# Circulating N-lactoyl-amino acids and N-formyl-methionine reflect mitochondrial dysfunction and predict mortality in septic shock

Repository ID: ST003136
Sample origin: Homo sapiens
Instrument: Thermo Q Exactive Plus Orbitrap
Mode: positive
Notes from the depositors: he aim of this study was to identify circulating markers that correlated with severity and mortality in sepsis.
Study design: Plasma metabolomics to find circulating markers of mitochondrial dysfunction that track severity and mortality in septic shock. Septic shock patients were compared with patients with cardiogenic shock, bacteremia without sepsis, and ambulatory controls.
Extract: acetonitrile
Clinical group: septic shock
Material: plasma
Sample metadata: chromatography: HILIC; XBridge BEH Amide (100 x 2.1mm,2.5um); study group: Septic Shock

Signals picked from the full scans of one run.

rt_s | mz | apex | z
227 | 239.091 | 1.7e5 | -
227 | 256.224 | 1.5e5 | -
227 | 323.171 | 1.5e5 | -
227 | 187.097 | 1.5e5 | -
227 | 620.594 | 1.4e5 | -
227 | 603.183 | 1.3e5 | -
227 | 611.989 | 1.3e5 | -
227 | 221.081 | 1.2e5 | -
227 | 371.138 | 1.1e5 | -
227 | 585.372 | 1.1e5 | -
227 | 620.794 | 1.0e5 | -
227 | 576.567 | 9.8e4 | -
227 | 256.118 | 9.8e4 | -
227 | 119.086 | 9.3e4 | -
227 | 549.684 | 8.8e4 | -
227 | 95.086 | 8.6e4 | -
227 | 556.688 | 8.4e4 | 3
227 | 567.761 | 8.2e4 | -
227 | 629.599 | 7.9e4 | -
227 | 620.392 | 7.8e4 | -
227 | 139.087 | 7.7e4 | -
227 | 317.056 | 7.5e4 | -
227 | 105.070 | 6.6e4 | -
227 | 387.326 | 6.1e4 | -
227 | 170.081 | 6.1e4 | -
227 | 534.675 | 5.9e4 | -
227 | 759.573 | 5.9e4 | -
227 | 559.157 | 5.8e4 | -
227 | 239.106 | 5.8e4 | -
227 | 594.578 | 5.7e4 | -
227 | 760.477 | 5.4e4 | -
227 | 330.137 | 5.3e4 | -
227 | 221.041 | 4.6e4 | -
228 | 120.044 | 7.5e5 | -
228 | 254.220 | 4.7e5 | -
228 | 244.066 | 3.3e5 | -
228 | 85.028 | 3.2e5 | -
228 | 138.055 | 3.0e5 | -
228 | 173.096 | 2.8e5 | -
228 | 461.108 | 1.1e5 | -
228 | 252.125 | 1.1e5 | -
228 | 594.177 | 1.0e5 | -
228 | 257.149 | 9.9e4 | -
228 | 647.009 | 9.8e4 | -
228 | 629.398 | 9.4e4 | -
228 | 221.092 | 9.0e4 | -
228 | 638.404 | 8.0e4 | -
228 | 243.069 | 8.0e4 | -
228 | 620.994 | 7.6e4 | -
228 | 647.209 | 6.8e4 | -
228 | 475.171 | 6.5e4 | -
228 | 571.530 | 5.8e4 | -
228 | 793.247 | 5.1e4 | -
228 | 157.097 | 5.0e4 | -
229 | 376.167 | 4.5e5 | 1
229 | 189.069 | 3.3e5 | -
229 | 264.054 | 2.7e5 | -
229 | 510.280 | 2.6e5 | 1
229 | 180.102 | 2.1e5 | -
229 | 642.385 | 2.0e5 | -
229 | 99.055 | 2.0e5 | -
229 | 286.139 | 1.7e5 | -
229 | 275.160 | 1.4e5 | -
229 | 100.022 | 1.2e5 | -
229 | 251.075 | 1.2e5 | -
229 | 638.204 | 9.5e4 | -
229 | 771.233 | 8.4e4 | -
229 | 611.587 | 8.2e4 | -
229 | 542.180 | 7.9e4 | -
229 | 594.378 | 7.9e4 | -
229 | 556.855 | 7.8e4 | -
229 | 335.067 | 7.6e4 | -
229 | 655.814 | 7.1e4 | -
229 | 629.198 | 7.0e4 | -
229 | 446.290 | 7.0e4 | -
229 | 358.143 | 6.8e4 | -
229 | 542.347 | 6.8e4 | -
229 | 270.134 | 6.6e4 | -
229 | 638.003 | 6.3e4 | -
229 | 804.252 | 6.1e4 | -
229 | 656.215 | 6.0e4 | -
229 | 603.384 | 6.0e4 | -
229 | 255.144 | 5.4e4 | -
229 | 564.025 | 5.3e4 | 3
229 | 782.491 | 5.2e4 | -
229 | 428.280 | 5.1e4 | -
229 | 364.141 | 5.0e4 | -
229 | 481.327 | 5.0e4 | -
229 | 174.113 | 4.8e4 | -
229 | 549.852 | 4.7e4 | -
229 | 673.224 | 4.5e4 | -
229 | 534.842 | 4.5e4 | -
229 | 254.824 | 4.4e4 | -
230 | 458.148 | 1.1e6 | 1
230 | 146.118 | 9.9e5 | 1
230 | 162.055 | 7.9e5 | -
230 | 431.097 | 5.5e5 | 1
230 | 266.139 | 4.3e5 | 1
230 | 100.112 | 3.9e5 | -
230 | 337.143 | 2.6e5 | -
